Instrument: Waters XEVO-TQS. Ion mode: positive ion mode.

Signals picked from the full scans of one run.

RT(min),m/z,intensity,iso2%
0.53,140.382,5.0e6,-
0.53,143.903,4.8e6,-
0.63,217.192,5.0e6,-
0.74,211.879,5.0e6,-
0.79,123.740,4.8e6,-
0.84,124.252,4.9e6,-
0.95,309.684,5.7e6,-
0.95,60.180,5.3e6,-
0.95,172.770,4.7e6,-
1.05,55.955,5.1e6,-
1.11,279.152,6.3e6,-
1.11,172.834,4.7e6,-
1.21,172.962,5.9e6,-
1.21,211.687,4.7e6,-
1.32,279.024,5.5e6,-
1.32,203.238,5.4e6,-
1.32,215.848,5.3e6,-
1.32,209.959,5.1e6,-
1.37,143.775,6.0e6,-
1.37,200.358,4.9e6,-
1.42,56.083,5.3e6,-
1.42,165.025,4.9e6,-
1.42,346.105,4.8e6,-
1.48,360.187,2.0e7,-
1.48,361.595,8.5e6,-
1.48,361.339,8.3e6,-
1.48,141.214,6.1e6,-
1.48,140.574,5.5e6,-
1.48,140.382,5.2e6,-
1.48,307.252,5.1e6,-
1.48,333.687,5.1e6,-
1.48,215.976,5.0e6,-
1.48,176.995,4.9e6,-
1.53,331.767,4.7e7,-
1.53,332.535,3.6e7,-
1.53,360.379,1.9e7,-
1.53,332.663,1.5e7,-
1.53,359.803,1.4e7,-
1.53,359.739,1.2e7,-
1.53,360.571,1.1e7,-
1.53,303.859,9.4e6,-
1.53,361.275,7.5e6,-
1.53,360.827,7.4e6,-
1.53,360.955,7.2e6,-
1.53,359.675,7.1e6,-
1.53,303.731,6.6e6,-
1.53,361.531,5.6e6,-
1.53,139.294,5.5e6,-
1.53,345.721,5.4e6,-
1.53,182.628,5.1e6,-
1.53,215.784,5.0e6,-
1.53,361.787,5.0e6,-
1.58,332.215,8.1e7,-
1.58,332.151,7.9e7,-
1.58,332.023,7.6e7,-
1.58,332.343,7.5e7,-
1.58,332.279,7.3e7,-
1.58,331.959,6.9e7,-
1.58,332.407,6.4e7,-
1.58,331.831,5.7e7,-
1.58,331.703,3.1e7,-
1.58,333.175,2.7e7,-
1.58,332.599,2.5e7,-
1.58,333.239,2.3e7,-
1.58,333.303,2.2e7,-
1.58,332.983,2.1e7,-
1.58,360.123,2.0e7,-
1.58,359.931,2.0e7,-
1.58,332.919,1.9e7,-
1.58,332.855,1.9e7,-
1.58,332.727,1.7e7,-
1.58,333.495,1.6e7,-
1.58,331.639,1.5e7,-
1.58,333.559,1.0e7,-
1.58,304.371,9.3e6,-
1.58,361.403,7.5e6,-
1.58,306.548,7.2e6,-
1.58,333.623,7.1e6,-
1.58,361.467,5.9e6,-
1.58,156.704,5.6e6,-
1.58,334.071,5.5e6,-
1.58,156.960,5.5e6,-
1.58,217.128,5.4e6,-
1.58,333.751,5.3e6,-
1.58,334.007,5.3e6,-
1.58,138.462,5.2e6,-
1.58,156.768,5.2e6,-
1.58,333.879,5.1e6,-
1.58,346.233,4.9e6,-
1.58,172.898,4.8e6,-
1.63,331.895,6.2e7,-
1.63,332.471,5.3e7,-
1.63,333.111,2.4e7,-
1.63,333.047,2.2e7,-
1.63,360.251,2.2e7,-
1.63,359.995,2.1e7,-
1.63,360.315,2.1e7,-
1.63,333.367,2.1e7,-
1.63,359.867,1.9e7,-
1.63,360.443,1.9e7,-
1.63,333.431,1.8e7,-
1.63,332.791,1.6e7,-
1.63,360.507,1.5e7,-
1.63,361.147,8.3e6,-
1.63,361.083,8.1e6,-
1.63,360.635,8.0e6,-
1.63,360.891,7.9e6,-
1.63,361.019,7.9e6,-
1.63,305.076,7.7e6,-
1.63,304.948,7.3e6,-
1.63,158.881,6.1e6,-
1.63,156.832,5.8e6,-
1.63,97.625,5.6e6,-
1.63,306.484,5.6e6,-
1.63,176.739,5.3e6,-
1.63,156.896,5.3e6,-
1.63,233.258,5.0e6,-
1.63,215.656,5.0e6,-
1.63,303.667,4.9e6,-
1.63,421.891,4.8e6,-
1.63,158.945,4.7e6,-
1.69,332.087,7.4e7,-
1.69,360.059,2.2e7,-
1.69,304.179,1.4e7,-
1.69,304.051,1.1e7,-
1.69,306.676,9.7e6,-
1.69,304.435,9.0e6,-
1.69,305.011,8.7e6,-
1.69,305.204,6.8e6,-
1.69,306.612,6.7e6,-
1.69,334.263,6.1e6,-
1.69,157.024,5.9e6,-
1.69,305.268,5.7e6,-
1.69,304.883,5.6e6,-
1.69,304.627,5.5e6,-
1.69,157.088,5.3e6,-
1.69,182.564,5.3e6,-
1.69,216.104,5.1e6,-
1.69,184.996,5.0e6,-
1.69,156.576,5.0e6,-
1.69,159.009,5.0e6,-
1.69,333.943,4.9e6,-
1.69,200.294,4.8e6,-
1.69,215.720,4.8e6,-
1.69,165.857,4.7e6,-
1.74,304.307,1.1e7,-
1.74,303.987,1.1e7,-
1.74,304.115,1.0e7,-
1.74,304.243,1.0e7,-
1.74,306.996,8.9e6,-
1.74,303.795,8.3e6,-
1.74,304.691,7.5e6,-
1.74,304.499,7.5e6,-
1.74,305.140,7.1e6,-
1.74,304.819,5.9e6,-
1.74,360.699,5.7e6,-
1.74,156.640,5.6e6,-
1.74,370.044,5.0e6,-
1.79,303.923,1.0e7,-
1.79,361.211,7.2e6,-
1.79,304.755,6.6e6,-
1.79,304.563,6.1e6,-
1.79,360.763,5.8e6,-
1.79,182.308,5.2e6,-
1.85,181.411,6.3e6,-
1.85,422.147,5.0e6,-
2.43,178.915,1.4e7,-
2.43,161.761,5.2e6,-
2.53,179.107,1.5e7,-
2.53,178.851,1.2e7,-
2.53,179.235,9.3e6,-
2.53,179.299,6.5e6,-
2.58,178.787,1.3e7,-
2.58,178.595,1.0e7,-
2.58,178.531,9.8e6,-
2.58,162.017,6.5e6,-
2.58,161.953,6.1e6,-
2.58,162.081,5.4e6,-
2.64,161.697,5.4e6,-
2.69,117.595,3.2e7,-
2.69,119.195,5.1e6,-
2.69,161.633,4.9e6,-
2.69,118.875,4.9e6,-
2.74,118.043,7.9e7,-
2.74,118.171,7.7e7,-
2.74,118.107,7.3e7,-
2.74,117.979,7.2e7,-
2.74,117.915,6.9e7,-
2.74,117.851,6.6e7,-
2.74,179.043,1.4e7,-
2.74,161.889,7.4e6,-
2.74,119.003,5.3e6,-
2.79,117.787,6.1e7,-
2.79,118.235,5.9e7,-
2.79,117.723,5.4e7,-
2.79,118.299,5.3e7,-
2.79,117.659,4.4e7,-
2.79,118.363,2.7e7,-
2.79,117.531,1.9e7,-
2.79,118.427,9.8e6,-
2.79,118.939,5.2e6,-
2.79,201.830,5.1e6,-
2.85,119.067,6.0e6,-
2.85,119.131,6.0e6,-
2.85,200.550,5.8e6,-
2.90,180.451,1.1e7,-
2.90,164.961,6.3e6,-
2.90,174.691,4.7e6,-
2.95,199.846,2.8e7,-
2.95,199.910,2.7e7,-
2.95,200.102,2.7e7,-
2.95,200.038,2.5e7,-
2.95,200.166,2.5e7,-
2.95,199.974,2.4e7,-
2.95,199.782,2.3e7,-
2.95,199.718,2.2e7,-
2.95,199.654,2.0e7,-
2.95,200.230,1.8e7,-
2.95,199.526,1.6e7,-
2.95,199.590,1.6e7,-
2.95,199.462,1.0e7,-
2.95,200.806,9.3e6,-
2.95,200.998,8.5e6,-
2.95,140.318,8.2e6,-
2.95,200.678,8.1e6,-
2.95,262.958,7.8e6,-
2.95,157.600,7.1e6,-
2.95,201.190,6.7e6,-
2.95,262.446,5.7e6,-
2.95,165.153,5.3e6,-
2.95,165.089,5.2e6,-
2.95,164.833,5.1e6,-
2.95,141.790,5.1e6,-
3.01,200.742,9.4e6,-
3.01,201.126,9.0e6,-
3.01,157.664,8.6e6,-
3.01,200.294,8.5e6,-
3.01,262.894,8.3e6,-
3.01,262.702,8.2e6,-
3.01,200.870,8.2e6,-
3.01,200.934,8.2e6,-
3.01,157.792,8.2e6,-
3.01,263.022,8.1e6,-
3.01,263.086,8.0e6,-
3.01,262.766,8.0e6,-
3.01,201.062,7.6e6,-
3.01,262.574,7.4e6,-
3.01,262.830,7.4e6,-
3.01,262.510,7.3e6,-
3.01,200.614,7.2e6,-
3.01,262.638,7.2e6,-
3.01,174.883,5.4e6,-
3.01,175.011,5.2e6,-
3.01,165.025,4.8e6,-
3.01,200.358,4.8e6,-
3.01,141.726,4.7e6,-
3.06,128.733,5.9e6,-
3.06,128.797,5.4e6,-
3.06,129.117,5.3e6,-
3.06,128.925,5.1e6,-
3.06,129.053,4.8e6,-
3.11,128.989,4.8e6,-
5.80,180.771,3.0e7,-
5.80,180.579,2.7e7,-
5.80,180.515,1.9e7,-
5.80,181.283,1.5e7,-
5.80,157.792,1.0e7,-
5.80,297.843,9.5e6,-
5.80,198.950,8.9e6,-
5.80,157.664,8.9e6,-
5.80,180.451,8.5e6,-
5.80,158.176,8.3e6,-
5.80,199.078,7.8e6,-
5.80,198.822,7.7e6,-
5.80,138.910,7.7e6,-
5.80,298.163,7.6e6,-
5.80,198.694,7.1e6,-
5.80,199.782,6.8e6,-
5.80,138.846,6.7e6,-
5.80,199.206,6.3e6,-
5.80,198.630,6.2e6,-
5.80,213.800,6.1e6,-
5.80,138.590,5.9e6,-
5.80,98.201,5.8e6,-
5.80,97.689,5.7e6,-
5.80,200.230,5.2e6,-
5.80,97.561,5.1e6,-
5.80,256.813,5.0e6,-
5.80,255.597,4.8e6,-
5.85,139.934,5.8e7,-
5.85,139.742,5.7e7,-
5.85,139.870,5.6e7,-
5.85,140.062,5.5e7,-
5.85,139.998,5.5e7,-
5.85,139.678,5.4e7,-
5.85,140.126,5.1e7,-
5.85,139.614,4.7e7,-
5.85,140.190,4.3e7,-
5.85,139.550,4.0e7,-
5.85,180.899,3.5e7,-
5.85,181.155,3.5e7,-
5.85,180.835,3.4e7,-
5.85,181.091,3.4e7,-
5.85,180.963,3.4e7,-
5.85,181.027,3.3e7,-
5.85,180.707,3.0e7,-
5.85,140.254,2.9e7,-
5.85,180.643,2.7e7,-
5.85,181.219,2.7e7,-
5.85,140.318,1.3e7,-
5.85,139.422,1.2e7,-
5.85,157.856,1.2e7,-
5.85,157.984,1.1e7,-
5.85,158.048,9.7e6,-
5.85,157.920,9.6e6,-
5.85,199.846,9.6e6,-
5.85,157.728,9.6e6,-
5.85,297.971,9.5e6,-
5.85,138.782,9.3e6,-
5.85,297.779,8.7e6,-
5.85,255.917,8.6e6,-
5.85,297.907,8.5e6,-
5.85,199.910,8.3e6,-
5.85,138.974,8.1e6,-
5.85,199.974,8.1e6,-
5.85,139.102,8.1e6,-
5.85,297.715,8.0e6,-
5.85,199.718,7.9e6,-
5.85,97.881,7.9e6,-
5.85,199.654,7.8e6,-
5.85,198.758,7.7e6,-
5.85,198.886,7.7e6,-
5.85,98.009,7.6e6,-
5.85,98.073,7.6e6,-
5.85,297.651,7.5e6,-
5.85,157.536,7.5e6,-
5.85,97.753,7.5e6,-
5.85,298.035,7.3e6,-
5.85,97.945,7.3e6,-
5.85,256.877,7.1e6,-
5.85,298.099,7.1e6,-
5.85,255.853,7.1e6,-
5.85,255.725,7.0e6,-
5.85,139.038,7.0e6,-
5.85,255.533,6.9e6,-
5.85,138.718,6.9e6,-
5.85,138.654,6.8e6,-
5.85,255.981,6.8e6,-
5.85,200.166,6.8e6,-
5.85,256.045,6.8e6,-
5.85,297.523,6.8e6,-
5.85,181.347,6.7e6,-
5.85,138.526,6.5e6,-
5.85,200.102,6.5e6,-
5.85,139.230,6.5e6,-
5.85,199.014,6.5e6,-
5.85,255.789,6.1e6,-
5.85,214.056,6.1e6,-
5.85,98.137,6.1e6,-
5.85,199.142,6.0e6,-
5.85,256.749,5.9e6,-
5.85,256.941,5.8e6,-
5.85,297.458,5.4e6,-
5.85,256.685,4.8e6,-
5.91,139.806,5.3e7,-
5.91,139.486,3.3e7,-
5.91,157.600,8.9e6,-
5.91,200.038,8.1e6,-
5.91,139.166,7.6e6,-
5.91,297.587,7.6e6,-
5.91,97.817,6.9e6,-
5.91,256.109,5.5e6,-
5.91,157.472,5.3e6,-
5.91,158.240,5.1e6,-
5.91,213.672,5.0e6,-
5.91,213.736,4.9e6,-
5.91,213.608,4.7e6,-
5.96,158.112,7.9e6,-
5.96,255.661,5.5e6,-
5.96,199.590,5.2e6,-
5.96,97.625,5.1e6,-
14.92,358.842,8.2e6,-
14.92,358.586,7.9e6,-
14.92,358.714,7.6e6,-
14.92,358.778,7.3e6,-
14.92,358.650,7.3e6,-
14.92,358.906,7.0e6,-
14.92,358.971,6.7e6,-
14.92,359.034,5.9e6,-
14.92,360.763,5.3e6,-
14.92,359.099,4.8e6,-
15.13,118.235,8.8e6,-
15.19,331.703,1.3e8,-
15.19,304.179,1.3e8,-
15.19,304.307,1.3e8,-
15.19,304.115,1.3e8,-
15.19,304.243,1.3e8,-
15.19,332.599,1.3e8,-
15.19,303.987,1.2e8,-
15.19,304.051,1.2e8,-
